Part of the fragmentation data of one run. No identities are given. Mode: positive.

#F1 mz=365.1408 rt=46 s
- 164.9412 / 6
- 201.9296 / 7
- 234.2238 / 6
- 302.9463 / 8
- 303.9957 / 7
- 311.9119 / 8
- 318.3387 / 8
- 321.1137 / 7
- 324.8669 / 6
- 328.2575 / 8
- 336.2638 / 7
- 336.9496 / 7
- 337.9320 / 7
- 340.9246 / 8
- 345.2590 / 13
- 346.2682 / 8
- 346.9234 / 12
- 349.3048 / 7
- 350.8523 / 8
- 351.2583 / 6
- 356.9224 / 8
- 365.1358 / 100

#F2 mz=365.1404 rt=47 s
- 123.0409 / 5
- 230.1251 / 5
- 234.2337 / 7
- 243.0991 / 7
- 306.9249 / 7
- 307.9219 / 6
- 318.9279 / 6
- 322.2634 / 12
- 323.9197 / 5
- 324.2544 / 6
- 329.9537 / 5
- 331.6786 / 5
- 336.2602 / 7
- 338.6743 / 6
- 342.2731 / 5
- 346.0426 / 5
- 347.1345 / 6
- 349.9479 / 5
- 351.3366 / 7
- 354.9607 / 5
- 357.2831 / 6
- 365.1364 / 100

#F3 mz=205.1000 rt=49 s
- 106.9953 / 4
- 115.0532 / 8
- 116.0626 / 5
- 117.0566 / 4
- 117.9367 / 5
- 118.0664 / 10
- 130.0627 / 12
- 142.0616 / 5
- 143.0738 / 8
- 144.0811 / 12
- 145.9263 / 5
- 146.0597 / 39
- 147.0655 / 8
- 159.0906 / 11
- 161.0502 / 4
- 162.0053 / 4
- 170.0638 / 6
- 181.9450 / 5
- 188.0700 / 100
- 189.0736 / 14
- 190.0758 / 4
- 205.0968 / 4

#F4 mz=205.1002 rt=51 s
- 96.9627 / 3
- 105.0705 / 4
- 115.0547 / 12
- 118.0632 / 10
- 127.0538 / 4
- 133.1100 / 4
- 141.9880 / 4
- 142.0655 / 5
- 143.0747 / 11
- 143.9969 / 3
- 144.0789 / 7
- 145.9311 / 4
- 146.0599 / 33
- 159.0903 / 14
- 170.0573 / 5
- 171.0769 / 4
- 174.9814 / 3
- 187.9336 / 3
- 188.0708 / 100
- 189.0728 / 10
- 203.0926 / 4
- 205.0975 / 5

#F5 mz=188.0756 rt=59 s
- 101.0383 / 7
- 115.0292 / 7
- 115.0555 / 7
- 117.0777 / 7
- 118.0627 / 12
- 121.9692 / 7
- 135.9438 / 12
- 136.9471 / 7
- 138.0638 / 10
- 142.0675 / 8
- 144.0801 / 42
- 145.0820 / 14
- 145.9323 / 7
- 146.0585 / 100
- 159.0805 / 8
- 161.0778 / 8
- 167.0775 / 8
- 168.9536 / 7
- 170.0621 / 8
- 181.0555 / 7
- 182.9465 / 7
- 184.1235 / 10

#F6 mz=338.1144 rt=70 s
- 117.0015 / 96
- 143.0728 / 92
- 183.0919 / 96
- 203.8923 / 79
- 246.9871 / 79
- 281.2510 / 100
- 291.2612 / 79
- 308.1873 / 96
- 313.2056 / 79
- 319.9407 / 88
- 322.8027 / 83
- 332.6933 / 92

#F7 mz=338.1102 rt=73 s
- 167.0441 / 11
- 209.0859 / 11
- 261.0579 / 12
- 305.9260 / 11
- 311.2590 / 29
- 316.9284 / 13
- 323.2705 / 11
- 323.9536 / 11
- 324.9313 / 14
- 326.9305 / 14
- 338.1073 / 100

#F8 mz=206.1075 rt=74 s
- 89.0373 / 7
- 115.0527 / 14
- 116.0546 / 4
- 117.0572 / 20
- 118.0657 / 18
- 119.0687 / 4
- 130.0646 / 10
- 132.0817 / 12
- 135.0045 / 5
- 140.0485 / 4
- 142.0676 / 14
- 143.0737 / 6
- 144.0793 / 7
- 145.0893 / 4
- 146.0596 / 36
- 150.0962 / 4
- 159.0922 / 8
- 177.0573 / 4
- 188.0072 / 4
- 188.0703 / 100
- 189.0751 / 15
- 190.0747 / 5

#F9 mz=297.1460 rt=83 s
- 95.0873 / 16
- 123.1157 / 16
- 135.1153 / 16
- 151.0436 / 21
- 153.1266 / 21
- 163.1471 / 18
- 177.0650 / 17
- 187.1716 / 17
- 195.0376 / 28
- 201.0914 / 23
- 209.1176 / 16
- 211.0685 / 21
- 213.0488 / 16
- 215.2104 / 21
- 237.0498 / 17
- 239.2310 / 35
- 239.9544 / 17
- 240.0006 / 18
- 257.2466 / 100
- 258.2498 / 34
- 279.1271 / 39
- 280.1183 / 26

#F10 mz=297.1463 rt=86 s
- 151.0472 / 7
- 152.0327 / 8
- 178.0319 / 8
- 183.0971 / 8
- 183.1375 / 7
- 186.1551 / 8
- 191.0643 / 8
- 235.0216 / 8
- 239.2354 / 69
- 240.2370 / 19
- 241.0891 / 8
- 247.1650 / 7
- 257.2488 / 100
- 258.2518 / 18
- 268.9743 / 10
- 275.2599 / 19
- 276.1130 / 9
- 277.2109 / 10
- 279.1298 / 20
- 280.1137 / 18
- 287.1294 / 10
- 295.0428 / 8

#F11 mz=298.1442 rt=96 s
- 95.0855 / 15
- 97.0086 / 12
- 97.1046 / 12
- 123.0520 / 22
- 125.0183 / 12
- 137.0777 / 13
- 137.0986 / 12
- 151.0480 / 13
- 152.0310 / 24
- 169.0573 / 100
- 169.0831 / 20
- 189.0528 / 14
- 196.0350 / 14
- 211.0692 / 14
- 239.2335 / 16
- 257.2471 / 34
- 258.2511 / 13
- 275.2564 / 23
- 279.1328 / 69
- 280.1154 / 46
- 281.1188 / 14
- 298.1446 / 83

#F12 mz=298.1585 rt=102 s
- 93.0703 / 14
- 97.0967 / 14
- 117.0854 / 15
- 123.0520 / 16
- 152.0535 / 18
- 169.0588 / 72
- 177.1683 / 18
- 214.9394 / 16
- 218.9012 / 14
- 239.0930 / 15
- 239.2344 / 23
- 252.1176 / 32
- 255.2571 / 14
- 257.2471 / 97
- 261.1191 / 16
- 262.1015 / 14
- 263.2277 / 14
- 275.2563 / 34
- 279.1262 / 100
- 279.1842 / 16
- 280.1148 / 66
- 281.1185 / 16

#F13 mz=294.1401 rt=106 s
- 123.0546 / 26
- 136.0779 / 36
- 147.0776 / 37
- 151.0480 / 80
- 152.0274 / 35
- 166.0514 / 21
- 169.0619 / 34
- 169.0943 / 24
- 190.0600 / 22
- 195.0368 / 24
- 199.0782 / 26
- 203.0359 / 23
- 208.0640 / 26
- 211.0677 / 31
- 221.0856 / 70
- 233.0783 / 23
- 276.1210 / 43
- 279.1312 / 100
- 280.1148 / 31
- 285.1086 / 23
- 286.0863 / 24
- 292.1339 / 23

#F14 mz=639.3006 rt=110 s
- 110.0708 / 7
- 152.0339 / 6
- 190.9766 / 6
- 217.1047 / 6
- 252.1254 / 6
- 285.0951 / 6
- 297.0322 / 6
- 297.1410 / 100
- 298.1465 / 15
- 318.1368 / 6
- 365.0502 / 8
- 365.1371 / 17
- 366.1387 / 13
- 368.0663 / 7
- 415.1351 / 6
- 447.8880 / 6
- 543.0121 / 6
- 568.7542 / 7
- 593.9048 / 6
- 603.2286 / 20
- 634.7905 / 7
- 637.5435 / 6

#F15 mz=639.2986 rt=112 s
- 151.0500 / 15
- 199.0639 / 9
- 217.0278 / 9
- 226.0536 / 8
- 236.9826 / 8
- 280.1251 / 8
- 297.1431 / 100
- 298.1416 / 25
- 300.9771 / 9
- 305.1477 / 11
- 365.0526 / 15
- 367.2732 / 12
- 427.1010 / 8
- 432.0995 / 9
- 514.1761 / 9
- 551.9296 / 11
- 565.8796 / 10
- 567.9293 / 12
- 579.9415 / 8
- 580.2239 / 8
- 602.2284 / 8
- 603.2372 / 16

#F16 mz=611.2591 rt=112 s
- 125.0893 / 8
- 151.0427 / 9
- 195.0389 / 9
- 198.0077 / 8
- 257.1219 / 9
- 257.1525 / 8
- 263.0084 / 9
- 281.1242 / 10
- 297.1422 / 100
- 298.1421 / 8
- 299.1469 / 8
- 319.1246 / 8
- 329.0876 / 8
- 335.0910 / 13
- 337.1033 / 16
- 338.0965 / 8
- 339.1575 / 9
- 353.0717 / 8
- 354.0773 / 10
- 377.0611 / 8
- 457.6729 / 8
- 527.9496 / 8

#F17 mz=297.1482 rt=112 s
- 107.0856 / 12
- 109.0968 / 13
- 119.0469 / 15
- 123.0505 / 12
- 123.1159 / 12
- 127.9989 / 12
- 130.0731 / 12
- 136.0761 / 24
- 151.0484 / 19
- 169.0580 / 51
- 189.0636 / 13
- 194.0429 / 44
- 195.0402 / 28
- 211.0671 / 48
- 252.1199 / 22
- 257.2471 / 22
- 258.2507 / 12
- 262.1079 / 27
- 263.1083 / 22
- 271.1243 / 12
- 279.1314 / 100
- 280.1157 / 67

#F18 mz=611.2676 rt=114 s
- 124.0551 / 5
- 197.0212 / 5
- 257.1567 / 5
- 262.1061 / 5
- 268.0620 / 4
- 274.0717 / 4
- 279.1289 / 12
- 280.1094 / 8
- 297.1416 / 100
- 298.1442 / 17
- 300.1496 / 5
- 337.1110 / 11
- 338.1167 / 9
- 360.1219 / 4
- 445.7231 / 5
- 447.3069 / 7
- 450.6814 / 4
- 519.8898 / 5
- 532.3896 / 6
- 542.6084 / 6
- 545.9294 / 5
- 564.7445 / 6

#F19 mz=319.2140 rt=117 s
- 111.1204 / 4
- 127.0985 / 5
- 130.0268 / 3
- 145.0318 / 3
- 147.0693 / 3
- 155.0215 / 4
- 171.0993 / 100
- 172.1027 / 17
- 180.0646 / 4
- 190.0654 / 4
- 193.0400 / 3
- 215.0456 / 3
- 231.0556 / 4
- 233.0529 / 4
- 257.1530 / 6
- 266.0544 / 4
- 288.8976 / 4
- 300.2119 / 4
- 301.1089 / 7
- 316.8083 / 3
- 317.2166 / 18

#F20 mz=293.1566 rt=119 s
- 111.0785 / 10
- 116.0196 / 11
- 121.9911 / 16
- 139.0389 / 9
- 143.0417 / 10
- 144.0081 / 14
- 147.0402 / 13
- 147.0734 / 16
- 162.0215 / 46
- 179.0478 / 100
- 180.0537 / 15
- 188.0587 / 10
- 221.0871 / 35
- 233.0692 / 20
- 237.0987 / 10
- 251.1082 / 14
- 257.1422 / 13
- 269.0656 / 10
- 269.1098 / 15
- 276.1274 / 27
- 287.1303 / 16
- 291.1981 / 18

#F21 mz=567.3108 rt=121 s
- 97.0653 / 6
- 105.0319 / 6
- 111.0763 / 7
- 128.1069 / 6
- 144.0135 / 6
- 151.0510 / 7
- 152.0315 / 9
- 165.0766 / 6
- 169.0608 / 6
- 255.0696 / 6
- 257.1513 / 11
- 275.1597 / 7
- 280.1344 / 6
- 293.1531 / 10
- 295.1522 / 7
- 297.1428 / 100
- 298.1505 / 10
- 365.1350 / 14
- 394.8471 / 7
- 485.1148 / 8
- 508.3903 / 7
- 526.3473 / 6

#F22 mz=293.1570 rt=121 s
- 116.0141 / 8
- 123.0445 / 15
- 136.0714 / 9
- 139.0387 / 23
- 145.0509 / 10
- 147.0403 / 9
- 152.0412 / 8
- 161.0627 / 8
- 162.0229 / 39
- 166.0512 / 11
- 171.0976 / 9
- 179.0477 / 100
- 180.0508 / 41
- 190.0900 / 9
- 205.0749 / 9
- 221.0832 / 16
- 233.0669 / 36
- 250.0491 / 9
- 251.0779 / 12
- 279.1408 / 8
- 291.2011 / 11
- 293.1527 / 8

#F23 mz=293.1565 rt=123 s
- 97.1028 / 7
- 115.1134 / 7
- 123.0509 / 6
- 133.0135 / 7
- 146.0511 / 7
- 147.0282 / 6
- 162.0212 / 46
- 163.0274 / 6
- 179.0478 / 100
- 190.0931 / 7
- 203.0357 / 7
- 203.1094 / 8
- 207.0623 / 7
- 227.0889 / 7
- 231.0216 / 6
- 249.0785 / 6
- 251.0803 / 11
- 276.0899 / 6
- 283.0909 / 6
- 291.0859 / 6
- 291.1998 / 6
- 293.1539 / 7

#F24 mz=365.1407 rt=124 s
- 85.0238 / 62
- 132.0842 / 52
- 167.0733 / 55
- 265.1114 / 65
- 298.8904 / 52
- 307.0189 / 52
- 329.9319 / 100
- 333.1538 / 65
- 343.2632 / 62
- 346.2866 / 75
- 347.9349 / 65
- 363.1430 / 52

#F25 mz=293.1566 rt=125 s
- 102.0540 / 7
- 105.0726 / 7
- 116.0161 / 19
- 123.0419 / 10
- 140.0189 / 7
- 144.0077 / 9
- 150.0253 / 8
- 151.0694 / 7
- 153.0823 / 7
- 162.0229 / 33
- 163.0266 / 14
- 166.0530 / 11
- 179.0481 / 100
- 185.0824 / 12
- 191.1824 / 7
- 202.1273 / 8
- 221.0468 / 8
- 221.0831 / 7
- 233.0662 / 19
- 251.0771 / 13
- 291.0772 / 7
- 293.1541 / 8

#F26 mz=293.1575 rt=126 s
- 90.0437 / 4
- 97.0966 / 4
- 115.1104 / 4
- 116.0170 / 11
- 136.0760 / 4
- 144.0125 / 7
- 147.0331 / 4
- 147.0499 / 8
- 148.0546 / 4
- 151.0548 / 4
- 162.0218 / 42
- 163.0239 / 4
- 179.0490 / 100
- 180.0490 / 14
- 207.9778 / 4
- 223.0831 / 7
- 233.0692 / 21
- 233.1935 / 5
- 234.0839 / 7
- 235.0766 / 4
- 251.0815 / 9
- 276.0900 / 7

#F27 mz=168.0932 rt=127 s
- 103.0406 / 8
- 105.0728 / 9
- 107.0877 / 8
- 110.0708 / 10
- 111.8783 / 9
- 112.0487 / 10
- 117.0896 / 11
- 118.0957 / 9
- 131.1061 / 35
- 137.0356 / 10
- 141.0939 / 9
- 143.9969 / 8
- 147.0380 / 9
- 148.0151 / 14
- 149.0409 / 9
- 149.1175 / 100
- 149.9710 / 8
- 150.1210 / 28
- 162.0382 / 12
- 166.0923 / 9
- 168.0910 / 85

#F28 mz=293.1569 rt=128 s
- 97.1017 / 10
- 116.0162 / 14
- 123.0441 / 10
- 130.0494 / 5
- 139.0404 / 8
- 144.0090 / 5
- 162.0209 / 55
- 163.0318 / 6
- 173.0928 / 5
- 179.0489 / 100
- 180.0524 / 17
- 181.0443 / 12
- 190.0901 / 5
- 200.0749 / 5
- 206.0726 / 5
- 233.0686 / 19
- 234.0696 / 11
- 237.0530 / 6
- 243.1588 / 7
- 250.1969 / 5
- 251.0769 / 15
- 278.9716 / 6

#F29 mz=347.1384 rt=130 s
- 113.1054 / 6
- 123.0474 / 6
- 125.0591 / 18
- 127.0402 / 12
- 139.0373 / 9
- 149.0990 / 6
- 153.0560 / 20
- 154.0625 / 19
- 164.0749 / 7
- 170.0552 / 10
- 171.0975 / 7
- 185.0806 / 100
- 186.0866 / 17
- 187.0867 / 11
- 188.0697 / 6
- 192.0384 / 6
- 259.0596 / 10
- 323.2812 / 6
- 329.2929 / 6
- 331.2730 / 6
- 339.1097 / 6
- 345.2052 / 6

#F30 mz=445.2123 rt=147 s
- 105.0696 / 3
- 132.0568 / 4
- 132.1163 / 3
- 147.0801 / 3
- 155.1077 / 4
- 159.0856 / 3
- 187.1079 / 5
- 196.0921 / 4
- 217.1209 / 5
- 229.1219 / 6
- 240.1331 / 3
- 247.1318 / 26
- 248.1358 / 5
- 265.1436 / 100
- 266.1469 / 10
- 268.0818 / 3
- 283.1571 / 5
- 326.9486 / 3
- 334.1780 / 3
- 380.2992 / 4
- 393.2054 / 3
- 424.6597 / 3

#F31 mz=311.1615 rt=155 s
- 97.9900 / 53
- 149.0626 / 49
- 157.0061 / 65
- 161.0980 / 63
- 169.0603 / 100
- 175.0417 / 51
- 194.0481 / 72
- 202.1133 / 49
- 214.0628 / 49
- 229.0255 / 47
- 233.2450 / 53
- 244.0804 / 53
- 246.0567 / 51
- 251.0624 / 51
- 257.1186 / 49
- 266.1372 / 58
- 269.0331 / 51
- 285.1116 / 53
- 295.1351 / 49
- 308.2533 / 51
- 309.1311 / 67
- 309.1566 / 58

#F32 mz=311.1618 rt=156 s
- 112.0844 / 31
- 127.0806 / 33
- 147.1198 / 29
- 151.0524 / 30
- 169.0541 / 80
- 194.0439 / 43
- 195.1088 / 31
- 211.0675 / 54
- 212.8951 / 34
- 213.0779 / 34
- 229.9924 / 34
- 234.0960 / 29
- 239.2005 / 30
- 245.0131 / 31
- 245.0784 / 39
- 247.1714 / 29
- 288.0229 / 30
- 289.0394 / 31
- 294.1337 / 100
- 295.1472 / 34
- 309.1339 / 77
- 309.1660 / 40

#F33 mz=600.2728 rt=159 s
- 144.0017 / 9
- 158.0617 / 9
- 161.0981 / 14
- 186.0631 / 8
- 200.0722 / 9
- 204.0854 / 8
- 205.0868 / 8
- 215.0444 / 9
- 216.0777 / 9
- 227.0532 / 10
- 249.1121 / 100
- 250.1146 / 26
- 251.1219 / 19
- 267.1211 / 72
- 268.1273 / 8
- 297.1505 / 8
- 313.1422 / 8
- 355.1219 / 8
- 365.1295 / 18
- 393.6709 / 7
- 450.0913 / 7
- 491.9527 / 9

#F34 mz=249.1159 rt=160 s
- 96.9635 / 38
- 103.0575 / 46
- 115.0535 / 98
- 115.0719 / 46
- 116.0602 / 32
- 128.0602 / 40
- 133.0709 / 40
- 145.0650 / 54
- 146.0319 / 46
- 147.0355 / 38
- 159.0817 / 55
- 160.0878 / 35
- 161.0958 / 57
- 169.0622 / 32
- 177.0545 / 52
- 187.0748 / 100
- 188.0811 / 32
- 189.0894 / 57
- 215.1240 / 34
- 221.1156 / 58
- 226.9662 / 37
- 232.1087 / 45

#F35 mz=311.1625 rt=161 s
- 115.0506 / 50
- 120.0828 / 54
- 123.1174 / 98
- 128.1114 / 44
- 135.0460 / 41
- 143.0925 / 61
- 145.0452 / 46
- 151.0495 / 63
- 167.0685 / 41
- 169.0556 / 74
- 174.9918 / 41
- 178.0320 / 46
- 181.1573 / 50
- 186.0142 / 54
- 193.1355 / 61
- 201.0971 / 50
- 210.1309 / 46
- 271.2585 / 100
- 290.0849 / 65
- 293.1327 / 37
- 294.1296 / 87
- 302.1976 / 39

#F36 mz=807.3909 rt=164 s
- 124.0087 / 10
- 160.0299 / 5
- 209.0563 / 6
- 210.0825 / 5
- 220.0822 / 6
- 227.0721 / 6
- 228.0908 / 6
- 234.0825 / 6
- 251.1063 / 25
- 252.1068 / 10
- 257.1486 / 12
- 269.1178 / 30
- 287.1293 / 6
- 288.1319 / 5
- 304.1101 / 6
- 397.1808 / 12
- 537.2520 / 7
- 551.2370 / 100
- 552.2420 / 32
- 553.2409 / 7
- 555.2259 / 8
- 557.2493 / 7

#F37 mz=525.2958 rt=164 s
- 105.0686 / 4
- 115.0847 / 4
- 170.0538 / 5
- 174.0620 / 5
- 219.0982 / 6
- 251.1138 / 4
- 263.1147 / 4
- 267.1587 / 9
- 279.1305 / 17
- 280.1358 / 4
- 305.2171 / 5
- 311.1504 / 4
- 398.1289 / 4
- 402.1736 / 4
- 443.7654 / 5
- 444.3352 / 6
- 450.9899 / 5
- 471.6868 / 4
- 477.1300 / 4
- 493.1967 / 4
- 522.3137 / 4
- 525.2881 / 100

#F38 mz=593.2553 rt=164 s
- 129.0695 / 6
- 136.0760 / 7
- 151.0469 / 12
- 169.0547 / 9
- 222.1428 / 6
- 239.1113 / 7
- 257.1537 / 7
- 267.9874 / 6
- 278.1154 / 7
- 279.1319 / 100
- 280.1329 / 15
- 281.1320 / 7
- 323.1384 / 6
- 335.1459 / 6
- 337.1017 / 18
- 337.1677 / 29
- 338.1067 / 8
- 339.1403 / 7
- 435.1382 / 6
- 504.7032 / 7
- 532.0322 / 6
- 591.3198 / 7

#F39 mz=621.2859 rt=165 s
- 151.0489 / 12
- 152.0338 / 14
- 169.0579 / 20
- 212.1154 / 7
- 221.0744 / 6
- 227.1639 / 7
- 279.1323 / 100
- 280.1372 / 29
- 281.1425 / 14
- 299.1208 / 6
- 309.1677 / 5
- 315.1965 / 6
- 334.1453 / 6
- 337.1121 / 5
- 349.1888 / 6
- 351.2061 / 6
- 365.1339 / 32
- 366.1379 / 15
- 367.2051 / 12
- 369.1348 / 6
- 369.1935 / 6
- 619.1957 / 5

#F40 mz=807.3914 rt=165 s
- 124.0098 / 6
- 142.0188 / 6
- 166.0538 / 8
- 184.0648 / 6
- 192.0690 / 7
- 202.0757 / 6
- 209.0583 / 7
- 210.0790 / 10
- 228.0889 / 10
- 234.0871 / 6
- 246.1026 / 7
- 251.1081 / 29
- 269.1165 / 27
- 270.1055 / 5
- 287.1274 / 25
- 336.1570 / 5
- 337.1431 / 7
- 397.1783 / 5
- 423.1627 / 11
- 551.2388 / 100
- 552.2415 / 41
- 553.2371 / 7

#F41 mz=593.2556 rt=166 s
- 111.0638 / 5
- 123.0365 / 5
- 151.0507 / 8
- 165.0485 / 5
- 169.0562 / 10
- 279.1323 / 100
- 280.1363 / 9
- 281.1356 / 10
- 282.1319 / 5
- 283.1690 / 5
- 335.1478 / 5
- 337.1050 / 15
- 337.1702 / 23
- 338.1104 / 4
- 365.1418 / 6
- 508.7133 / 5
- 511.7042 / 6
- 553.4907 / 5

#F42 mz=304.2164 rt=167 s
- 103.0386 / 6
- 107.0691 / 6
- 113.0568 / 5
- 123.1225 / 6
- 125.0959 / 5
- 132.9723 / 5
- 135.0483 / 6
- 140.0449 / 6
- 143.1060 / 5
- 145.0473 / 9
- 163.0800 / 6
- 164.9999 / 6
- 181.0542 / 6
- 228.1342 / 6
- 232.9506 / 5
- 245.1398 / 9
- 265.0662 / 6
- 265.1406 / 8
- 270.0613 / 6
- 297.6989 / 6
- 302.1938 / 8
- 304.2119 / 100

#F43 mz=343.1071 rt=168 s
- 105.0338 / 38
- 109.0276 / 11
- 115.0410 / 6
- 151.0818 / 9
- 155.0712 / 7
- 163.0744 / 40
- 164.0779 / 8
- 178.0957 / 6
- 181.0493 / 100
- 182.0516 / 12
- 199.0579 / 13
- 200.0581 / 7
- 232.1183 / 7
- 269.0691 / 6
- 286.8231 / 7
- 287.1565 / 9
- 323.2743 / 7
- 325.0940 / 18
- 326.0851 / 7
- 335.9286 / 8
- 341.1908 / 7
- 343.1053 / 13

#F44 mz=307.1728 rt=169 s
- 111.1135 / 4
- 116.0159 / 12
- 117.0209 / 3
- 143.0909 / 6
- 144.0118 / 8
- 147.0645 / 3
- 157.1033 / 3
- 162.0220 / 100
- 163.0227 / 8
- 164.0190 / 8
- 165.0217 / 4
- 178.1196 / 4
- 187.1149 / 12
- 204.1410 / 3
- 236.0745 / 3
- 243.0473 / 3
- 244.1551 / 3
- 250.1027 / 3
- 272.9640 / 3
- 283.0978 / 4
- 289.1425 / 4
- 290.1419 / 40

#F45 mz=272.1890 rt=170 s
- 110.9758 / 14
- 111.0822 / 15
- 123.0762 / 19
- 129.1216 / 13
- 130.0971 / 16
- 135.1177 / 15
- 152.0805 / 15
- 202.1135 / 13
- 213.1136 / 58
- 214.1143 / 14
- 215.8994 / 16
- 217.8288 / 21
- 272.1862 / 100

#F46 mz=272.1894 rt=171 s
- 99.0438 / 11
- 111.0803 / 36
- 115.0548 / 12
- 129.0910 / 14
- 131.0945 / 11
- 131.9792 / 12
- 135.0090 / 12
- 140.0496 / 13
- 144.1066 / 11
- 149.0554 / 12
- 156.1031 / 12
- 161.0627 / 15
- 166.8952 / 11
- 173.9990 / 11
- 190.0818 / 13
- 198.0412 / 13
- 198.7946 / 14
- 213.1115 / 100
- 214.1149 / 21
- 220.2061 / 12
- 229.0767 / 14
- 237.1478 / 13

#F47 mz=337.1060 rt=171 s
- 123.1149 / 9
- 190.0928 / 7
- 193.1449 / 8
- 236.0866 / 7
- 236.1752 / 8
- 245.1547 / 8
- 278.7889 / 9
- 279.2804 / 8
- 284.1942 / 8
- 285.1923 / 7
- 288.9076 / 9
- 297.2463 / 9
- 302.2165 / 8
- 303.1885 / 7
- 307.9428 / 8
- 308.1522 / 9
- 310.2007 / 8
- 312.1015 / 7
- 335.1539 / 5
- 337.1040 / 100

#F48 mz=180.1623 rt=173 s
- 101.0946 / 11
- 107.0280 / 6
- 107.0704 / 73
- 110.0512 / 6
- 111.0114 / 7
- 119.0535 / 15
- 126.0448 / 13
- 128.0585 / 13
- 129.0199 / 8
- 132.0592 / 6
- 141.0708 / 6
- 145.0165 / 9
- 145.1206 / 8
- 146.0223 / 5
- 147.0307 / 5
- 154.0750 / 54
- 160.0989 / 5
- 163.0267 / 11
- 163.1327 / 100
- 164.0335 / 5
- 164.1351 / 16
- 175.0658 / 11

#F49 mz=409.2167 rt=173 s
- 112.0150 / 5
- 129.0252 / 6
- 131.0377 / 13
- 164.1379 / 6
- 175.0676 / 11
- 193.0765 / 9
- 201.0768 / 6
- 219.0884 / 9
- 237.0948 / 11
- 238.1194 / 6
- 245.1875 / 5
- 247.0860 / 100
- 248.0908 / 7
- 259.0670 / 6
- 261.0838 / 5
- 265.0969 / 26
- 298.0421 / 6
- 345.0744 / 5
- 363.2056 / 21
- 364.2080 / 9
- 386.8799 / 6
- 391.1699 / 5

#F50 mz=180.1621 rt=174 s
- 98.9746 / 7
- 101.0958 / 18
- 101.9537 / 5
- 103.0547 / 5
- 104.0298 / 5
- 107.0705 / 76
- 108.0733 / 8
- 110.0488 / 6
- 119.0539 / 8
- 126.0431 / 27
- 127.0044 / 11
- 128.0587 / 16
- 129.0212 / 7
- 131.0375 / 10
- 145.0187 / 11
- 147.0451 / 6
- 154.0742 / 40
- 161.0587 / 6
- 163.0270 / 10
- 163.1333 / 100
- 164.1362 / 6
- 175.0822 / 6

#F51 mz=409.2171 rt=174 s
- 113.0260 / 12
- 131.0351 / 12
- 149.0492 / 12
- 170.9260 / 7
- 185.1135 / 12
- 193.0716 / 10
- 202.1089 / 10
- 207.1100 / 6
- 211.0917 / 8
- 219.0977 / 12
- 226.1582 / 7
- 231.0761 / 7
- 247.0853 / 100
- 248.0889 / 16
- 265.0935 / 15
- 267.9191 / 7
- 279.1177 / 6
- 340.2751 / 8
- 341.9238 / 6
- 344.1368 / 7
- 351.9592 / 7
- 407.2071 / 6

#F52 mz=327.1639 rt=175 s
- 97.0300 / 6
- 107.0702 / 32
- 108.0729 / 5
- 117.0789 / 5
- 122.0358 / 10
- 133.0665 / 21
- 134.0715 / 6
- 137.0587 / 53
- 151.0719 / 9
- 163.0768 / 25
- 163.1333 / 100
- 166.1331 / 6
- 197.1190 / 6
- 209.0917 / 5
- 263.1069 / 12
- 283.9178 / 6
- 285.2764 / 11
- 295.1310 / 18
- 308.1591 / 6
- 311.2766 / 6
- 325.2085 / 8
- 327.1606 / 10

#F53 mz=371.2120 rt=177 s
- 107.0484 / 7
- 107.0851 / 9
- 115.0547 / 11
- 121.0999 / 11
- 133.1002 / 73
- 135.0792 / 11
- 137.0958 / 25
- 138.1001 / 11
- 143.0987 / 7
- 144.0707 / 8
- 145.0508 / 15
- 149.1320 / 19
- 163.1472 / 7
- 184.1315 / 7
- 186.9289 / 7
- 191.1425 / 100
- 192.1466 / 10
- 193.1309 / 7
- 209.1544 / 75
- 210.1567 / 7
- 286.1497 / 7
- 369.2249 / 13

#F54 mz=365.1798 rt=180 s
- 109.1001 / 35
- 116.0164 / 48
- 133.1006 / 51
- 141.0749 / 29
- 145.0628 / 71
- 151.1112 / 53
- 162.0233 / 100
- 163.0240 / 29
- 179.0495 / 72
- 180.0549 / 47
- 185.1548 / 92
- 186.1531 / 74
- 201.0954 / 28
- 236.1428 / 39
- 285.2760 / 34
- 305.2516 / 31
- 330.1358 / 46
- 345.1879 / 39
- 347.1601 / 85
- 347.1972 / 40
- 348.1516 / 92
- 363.1975 / 44

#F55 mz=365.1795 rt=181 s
- 123.1180 / 24
- 127.0581 / 22
- 133.1052 / 53
- 151.1118 / 40
- 162.0279 / 26
- 167.1520 / 29
- 168.0760 / 23
- 185.1516 / 100
- 186.1522 / 21
- 218.1221 / 25
- 224.8891 / 32
- 243.1400 / 26
- 244.1445 / 22
- 263.0726 / 22
- 263.1661 / 25
- 294.1896 / 23
- 299.2581 / 26
- 300.9319 / 24
- 312.2734 / 24
- 330.1342 / 22
- 345.1774 / 37
- 348.1512 / 39

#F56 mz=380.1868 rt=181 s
- 149.0601 / 16
- 150.0658 / 40
- 169.0595 / 8
- 177.0385 / 8
- 190.1338 / 10
- 191.0340 / 8
- 202.1118 / 8
- 211.0184 / 8
- 231.1303 / 8
- 248.1390 / 100
- 249.1404 / 25
- 253.1268 / 9
- 298.8627 / 10
- 310.0846 / 10
- 319.0975 / 8
- 319.1336 / 9
- 338.9009 / 8
- 343.0936 / 8
- 345.9314 / 11
- 350.2602 / 8
- 359.0814 / 8
- 371.2039 / 10

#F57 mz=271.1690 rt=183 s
- 101.0683 / 7
- 125.0954 / 30
- 129.0657 / 37
- 130.0503 / 100
- 131.0517 / 19
- 142.1202 / 9
- 145.0605 / 13
- 146.0583 / 6
- 147.0767 / 65
- 148.0812 / 7
- 156.0236 / 7
- 212.0547 / 7
- 225.1612 / 8
- 227.0591 / 7
- 233.0730 / 14
- 251.0341 / 7
- 251.1034 / 7
- 252.7570 / 7
- 254.0894 / 7
- 254.1361 / 14
- 256.1217 / 7
- 271.1650 / 44

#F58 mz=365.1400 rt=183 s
- 117.0789 / 7
- 184.1263 / 7
- 185.1150 / 6
- 185.1504 / 6
- 186.1199 / 8
- 197.0214 / 8
- 201.0237 / 6
- 202.1048 / 6
- 227.0560 / 6
- 252.0368 / 8
- 284.1934 / 7
- 306.9319 / 9
- 322.3026 / 7
- 328.2585 / 6
- 330.1451 / 8
- 334.0799 / 7
- 345.2277 / 6
- 362.1927 / 13
- 362.6881 / 14
- 363.1951 / 4
- 365.1359 / 100

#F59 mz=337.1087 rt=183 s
- 95.0835 / 7
- 123.1136 / 6
- 131.0831 / 7
- 133.0865 / 6
- 140.1414 / 6
- 147.1126 / 8
- 153.1267 / 6
- 155.1854 / 6
- 181.1252 / 6
- 191.1304 / 10
- 197.0065 / 7
- 245.1532 / 7
- 247.0714 / 7
- 256.0995 / 6
- 258.1206 / 6
- 301.2145 / 6
- 306.9354 / 7
- 310.2533 / 8
- 321.1097 / 5
- 335.1782 / 13
- 335.2135 / 6
- 337.1045 / 100

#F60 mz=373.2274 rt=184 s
- 91.0539 / 6
- 95.0912 / 5
- 98.9805 / 4
- 109.1004 / 12
- 119.0871 / 11
- 121.0998 / 9
- 122.0702 / 4
- 133.0995 / 5
- 135.1178 / 20
- 137.0942 / 10
- 147.0716 / 4
- 151.1075 / 5
- 175.1487 / 22
- 176.1455 / 5
- 185.1176 / 8
- 193.1595 / 48
- 194.1656 / 5
- 211.1693 / 100
- 212.1720 / 20
- 310.2041 / 5
- 318.9241 / 5
- 330.0185 / 5

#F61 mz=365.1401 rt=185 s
- 120.0882 / 56
- 123.1180 / 58
- 157.0534 / 67
- 164.0767 / 53
- 189.0552 / 56
- 202.1019 / 53
- 208.0867 / 61
- 243.0854 / 58
- 243.1053 / 100
- 285.1821 / 69
- 309.1091 / 69
- 309.2349 / 56
- 321.2112 / 58
- 322.0955 / 64
- 334.0979 / 69
- 348.6844 / 56
- 350.8372 / 56

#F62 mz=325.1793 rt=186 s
- 97.0653 / 46
- 124.1238 / 37
- 143.1036 / 42
- 151.0475 / 63
- 154.1642 / 37
- 169.0581 / 74
- 185.0446 / 49
- 191.1056 / 68
- 203.0402 / 47
- 209.1550 / 39
- 211.0689 / 39
- 234.1812 / 46
- 250.9900 / 39
- 257.0708 / 37
- 258.0759 / 40
- 278.9648 / 40
- 285.2736 / 44
- 296.1333 / 37
- 308.1440 / 100
- 309.1519 / 37
- 310.0922 / 42
- 312.9380 / 47

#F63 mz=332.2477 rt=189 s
- 105.0341 / 17
- 107.0473 / 15
- 135.1162 / 20
- 139.1101 / 13
- 146.0968 / 17
- 149.0592 / 100
- 152.0756 / 15
- 153.1241 / 20
- 154.1359 / 19
- 157.1083 / 16
- 162.0230 / 15
- 165.0843 / 16
- 171.1400 / 14
- 178.0560 / 19
- 234.9608 / 15
- 243.1403 / 17
- 255.1536 / 47
- 256.1605 / 14
- 278.0890 / 16
- 288.9078 / 17
- 299.0900 / 16
- 307.9464 / 15

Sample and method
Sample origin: Homo sapiens
MS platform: maXis
Preparation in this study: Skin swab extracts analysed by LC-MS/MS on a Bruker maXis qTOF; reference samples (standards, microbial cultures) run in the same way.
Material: skin swab
Dataset: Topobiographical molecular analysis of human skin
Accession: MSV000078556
